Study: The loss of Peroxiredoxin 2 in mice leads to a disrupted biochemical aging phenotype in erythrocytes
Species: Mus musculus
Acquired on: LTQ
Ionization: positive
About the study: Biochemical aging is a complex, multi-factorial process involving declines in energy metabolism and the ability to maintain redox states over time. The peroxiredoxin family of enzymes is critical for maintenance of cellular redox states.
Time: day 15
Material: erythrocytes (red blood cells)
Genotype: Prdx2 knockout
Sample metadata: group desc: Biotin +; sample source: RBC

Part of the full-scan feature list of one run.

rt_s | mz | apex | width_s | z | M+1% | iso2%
39 | 658.8 | 2.3e4 | 3 | - | - | -
39 | 683.9 | 2.1e4 | 1 | - | - | -
39 | 515.8 | 2.1e4 | 2 | - | - | -
39 | 556.6 | 2.1e4 | 3 | - | - | -
39 | 516.7 | 2.1e4 | 2 | - | - | -
39 | 584.6 | 2.0e4 | 2 | - | - | -
39 | 633.5 | 1.9e4 | 1 | - | - | -
39 | 643.7 | 1.9e4 | 1 | - | - | -
39 | 854.1 | 1.8e4 | 2 | - | - | -
39 | 856.5 | 1.7e4 | 1 | - | - | -
39 | 572.6 | 1.7e4 | 4 | - | - | -
39 | 265.0 | 1.7e4 | 2 | - | - | -
39 | 235.2 | 1.6e4 | 2 | - | - | -
39 | 535.8 | 1.6e4 | 3 | - | - | -
39 | 642.5 | 1.6e4 | 2 | - | - | -
39 | 759.4 | 1.5e4 | 3 | 1 | 54 | -
39 | 626.5 | 1.5e4 | 2 | - | - | -
39 | 601.9 | 1.5e4 | 3 | - | - | -
39 | 677.6 | 1.4e4 | 3 | - | - | -
39 | 822.2 | 1.4e4 | 2 | - | - | -
39 | 726.6 | 1.4e4 | 3 | - | - | -
39 | 586.3 | 1.3e4 | 3 | - | - | -
39 | 519.7 | 1.3e4 | 2 | - | - | -
39 | 591.4 | 1.3e4 | 2 | - | - | -
39 | 468.9 | 1.3e4 | 2 | - | - | -
39 | 520.6 | 1.2e4 | 1 | - | - | -
39 | 272.3 | 1.2e4 | 3 | - | - | -
39 | 869.4 | 1.2e4 | 3 | - | - | -
39 | 608.6 | 1.2e4 | 2 | - | - | -
39 | 303.9 | 1.1e4 | 1 | - | - | -
39 | 246.2 | 7.5e4 | 1 | - | - | -
39 | 143.0 | 6.8e4 | 2 | - | - | -
39 | 156.1 | 5.5e4 | 1 | - | - | -
39 | 128.1 | 4.8e4 | 2 | - | - | -
39 | 198.1 | 4.6e4 | 1 | - | - | -
39 | 161.1 | 4.4e4 | 2 | - | - | -
39 | 166.0 | 4.2e4 | 1 | - | - | -
39 | 232.9 | 4.0e4 | 1 | - | - | -
39 | 136.2 | 3.4e4 | 1 | - | - | -
39 | 238.1 | 3.2e4 | 2 | - | - | -
39 | 248.9 | 3.1e4 | 3 | - | - | -
39 | 113.0 | 2.9e4 | 2 | - | - | -
39 | 419.7 | 2.0e4 | 3 | - | - | -
39 | 239.1 | 1.9e4 | 1 | - | - | -
39 | 384.8 | 1.6e4 | 2 | - | - | -
39 | 280.9 | 1.5e4 | 1 | - | - | -
39 | 112.3 | 1.4e4 | 1 | - | - | -
39 | 392.4 | 1.4e4 | 1 | - | - | -
39 | 240.1 | 1.4e4 | 2 | - | - | -
39 | 335.1 | 1.3e4 | 2 | - | - | -
39 | 402.9 | 1.3e4 | 1 | - | - | -
39 | 380.7 | 1.2e4 | 3 | - | - | -
39 | 466.7 | 1.2e4 | 2 | - | - | -
39 | 418.9 | 1.2e4 | 3 | - | - | -
39 | 257.0 | 1.1e4 | 3 | - | - | -
40 | 137.0 | 7.7e4 | 6 | - | - | -
40 | 121.0 | 7.5e4 | 1 | - | - | -
40 | 346.0 | 1.6e4 | 2 | - | - | -
40 | 272.9 | 1.3e4 | 3 | - | - | -
40 | 241.0 | 1.2e4 | 2 | - | - | -
40 | 315.0 | 1.1e4 | 2 | - | - | -
40 | 126.1 | 7.6e4 | 1 | - | - | -
40 | 216.1 | 6.4e4 | 2 | - | - | -
40 | 225.1 | 6.2e4 | 3 | - | - | -
40 | 197.1 | 3.6e4 | 7 | - | - | -
40 | 307.9 | 3.1e4 | 2 | - | - | -
40 | 313.0 | 3.0e4 | 3 | 1 | 23 | -
40 | 323.3 | 2.9e4 | 2 | - | - | -
40 | 224.0 | 2.2e4 | 2 | - | - | -
40 | 307.1 | 1.9e4 | 2 | - | - | -
40 | 215.1 | 1.9e4 | 7 | - | - | -
40 | 414.0 | 1.8e4 | 2 | - | - | -
40 | 263.0 | 1.7e4 | 3 | - | - | -
40 | 396.1 | 8.1e4 | 6 | - | - | -
40 | 383.8 | 5.9e4 | 2 | - | - | -
40 | 120.1 | 5.5e4 | 2 | - | - | -
40 | 411.9 | 4.3e4 | 2 | - | - | -
40 | 228.1 | 3.8e4 | 3 | - | - | -
40 | 309.1 | 3.3e4 | 2 | 1 | 30 | -
40 | 383.1 | 2.9e4 | 2 | - | - | -
40 | 302.9 | 1.6e4 | 8 | - | - | -
40 | 292.1 | 1.3e4 | 1 | - | - | -
40 | 212.1 | 1.2e4 | 4 | - | - | -
41 | 268.1 | 8.3e4 | 3 | - | - | -
41 | 471.8 | 7.1e4 | 2 | - | - | -
41 | 412.6 | 5.0e4 | 3 | - | - | -
41 | 251.1 | 2.1e4 | 6 | - | - | -
41 | 218.2 | 1.6e4 | 5 | - | - | -
41 | 162.2 | 6.2e4 | 2 | - | - | -
41 | 200.2 | 2.0e4 | 8 | - | - | -
42 | 355.2 | 4.9e4 | 2 | - | - | -
42 | 193.2 | 3.3e4 | 2 | - | - | -
42 | 471.2 | 2.8e4 | 4 | - | - | -
42 | 247.3 | 2.2e4 | 3 | - | - | -
42 | 372.2 | 2.1e4 | 4 | - | - | -
42 | 354.1 | 1.3e4 | 3 | - | - | -
42 | 248.1 | 4.7e4 | 3 | - | - | -
42 | 371.0 | 2.0e4 | 9 | - | - | -
42 | 411.2 | 1.5e4 | 4 | - | - | -
42 | 121.1 | 6.3e4 | 3 | 1 | 11 | -
42 | 219.2 | 4.9e4 | 3 | - | - | -
42 | 114.1 | 3.8e4 | 28 | - | - | -
42 | 267.2 | 1.1e4 | 6 | - | - | -
43 | 345.9 | 2.4e4 | 3 | 1 | 21 | -
43 | 101.1 | 2.0e4 | 30 | - | - | -
43 | 230.2 | 1.1e4 | 2 | - | - | -
43 | 159.1 | 5.2e4 | 3 | - | - | -
43 | 113.1 | 2.0e4 | 8 | - | - | -
44 | 146.1 | 7.5e4 | 2 | - | - | -
44 | 256.7 | 1.2e4 | 2 | - | - | -
44 | 138.1 | 8.6e4 | 2 | - | - | -
45 | 454.9 | 4.0e4 | 3 | 1 | 19 | -
45 | 323.1 | 3.1e4 | 2 | - | - | -
45 | 453.9 | 1.2e4 | 3 | - | - | -
45 | 278.2 | 1.5e4 | 3 | - | - | -
45 | 324.3 | 4.1e4 | 24 | - | - | -
45 | 394.4 | 3.7e4 | 5 | - | - | -
45 | 310.0 | 2.8e4 | 5 | 1 | 28 | -
45 | 373.2 | 2.4e4 | 3 | - | - | -
45 | 379.2 | 1.8e4 | 4 | 1 | 19 | -
46 | 370.4 | 3.1e4 | 3 | - | - | -
46 | 277.1 | 1.4e4 | 4 | - | - | -
46 | 272.1 | 1.1e4 | 5 | - | - | -
47 | 369.3 | 6.0e4 | 10 | - | - | -
47 | 255.0 | 1.7e4 | 4 | - | - | -
47 | 190.1 | 1.9e4 | 3 | - | - | -
47 | 144.1 | 4.6e4 | 2 | - | - | -
47 | 189.1 | 1.9e4 | 4 | - | - | -
48 | 184.1 | 1.7e4 | 9 | - | - | -
48 | 268.1 | 1.2e4 | 3 | - | - | -
48 | 246.1 | 3.6e4 | 4 | - | - | -
49 | 346.0 | 1.5e4 | 3 | - | - | -
50 | 175.1 | 3.1e4 | 3 | - | - | -
51 | 269.0 | 3.0e4 | 3 | 1 | 20 | -
51 | 292.0 | 2.2e4 | 3 | - | - | -
51 | 308.9 | 1.8e4 | 3 | - | - | -
52 | 330.0 | 1.2e4 | 13 | - | - | -
53 | 336.0 | 6.7e4 | 4 | 1 | 19 | -
53 | 301.1 | 1.5e4 | 3 | 1 | 20 | -
54 | 278.1 | 2.2e4 | 3 | - | - | -
55 | 248.2 | 1.8e4 | 3 | - | - | -
56 | 276.1 | 8.3e4 | 3 | 1 | 18 | -
56 | 249.1 | 4.5e4 | 2 | 1 | 17 | -
58 | 174.1 | 1.6e4 | 6 | - | - | -
58 | 194.1 | 1.2e4 | 4 | - | - | -
59 | 146.1 | 1.9e4 | 2 | - | - | -
59 | 162.1 | 4.2e4 | 2 | - | - | -
59 | 202.0 | 2.5e4 | 7 | - | - | -
59 | 224.0 | 1.7e4 | 6 | - | - | -
59 | 274.1 | 1.2e4 | 3 | - | - | -
60 | 256.1 | 4.5e4 | 2 | 1 | 23 | -
60 | 484.3 | 3.3e4 | 4 | 1 | 33 | 11
60 | 218.1 | 1.6e4 | 3 | - | - | -
60 | 240.1 | 1.3e4 | 3 | - | - | -
60 | 133.1 | 4.5e4 | 3 | - | - | -
61 | 394.4 | 1.8e4 | 8 | - | - | -
62 | 130.1 | 5.3e4 | 2 | - | - | -
63 | 409.1 | 2.7e4 | 2 | 1 | 40 | -
63 | 428.0 | 2.8e4 | 10 | - | - | -
63 | 196.0 | 1.7e4 | 17 | - | - | -
63 | 180.1 | 1.8e4 | 15 | - | - | -
65 | 526.9 | 2.9e4 | 9 | - | - | -
65 | 484.3 | 2.1e4 | 2 | - | - | -
65 | 338.1 | 8.4e4 | 2 | - | - | -
65 | 208.0 | 2.7e4 | 2 | - | - | -
65 | 192.1 | 2.2e4 | 4 | - | - | -
65 | 447.8 | 1.6e4 | 2 | - | - | -
65 | 283.0 | 1.4e4 | 3 | - | - | -
65 | 248.2 | 1.2e4 | 2 | - | - | -
66 | 229.9 | 6.0e4 | 2 | - | - | -
66 | 158.2 | 3.0e4 | 2 | - | - | -
66 | 563.8 | 2.6e4 | 2 | 1 | 49 | 14
66 | 447.1 | 1.4e4 | 2 | - | - | -
66 | 199.1 | 2.6e4 | 29 | - | - | -
66 | 279.9 | 3.2e4 | 3 | - | - | -
66 | 247.1 | 3.1e4 | 3 | - | - | -
66 | 122.3 | 1.6e4 | 3 | - | - | -
66 | 108.1 | 1.2e4 | 4 | - | - | -
66 | 280.9 | 1.2e4 | 3 | - | - | -
66 | 216.2 | 1.2e4 | 1 | - | - | -
67 | 109.1 | 1.2e4 | 2 | - | - | -
67 | 325.3 | 1.2e4 | 4 | - | - | -
67 | 237.1 | 1.1e4 | 2 | - | - | -
67 | 221.9 | 4.4e4 | 3 | - | - | -
67 | 266.8 | 1.7e4 | 1 | - | - | -
67 | 321.6 | 1.5e4 | 3 | - | - | -
67 | 252.0 | 1.4e4 | 2 | - | - | -
67 | 392.0 | 1.4e4 | 2 | - | - | -
67 | 484.3 | 1.1e4 | 2 | - | - | -
68 | 306.8 | 7.3e4 | 1 | - | - | -
68 | 259.0 | 2.4e4 | 3 | - | - | -
68 | 175.1 | 2.2e4 | 3 | - | - | -
68 | 404.7 | 1.2e4 | 2 | - | - | -
68 | 253.1 | 1.2e4 | 3 | - | - | -
68 | 488.9 | 1.2e4 | 3 | - | - | -
68 | 360.3 | 1.1e4 | 3 | - | - | -
68 | 546.9 | 4.0e4 | 2 | 1 | 27 | -
68 | 302.0 | 2.8e4 | 3 | - | - | -
68 | 342.6 | 2.1e4 | 3 | - | - | -
68 | 214.1 | 2.0e4 | 4 | - | - | -
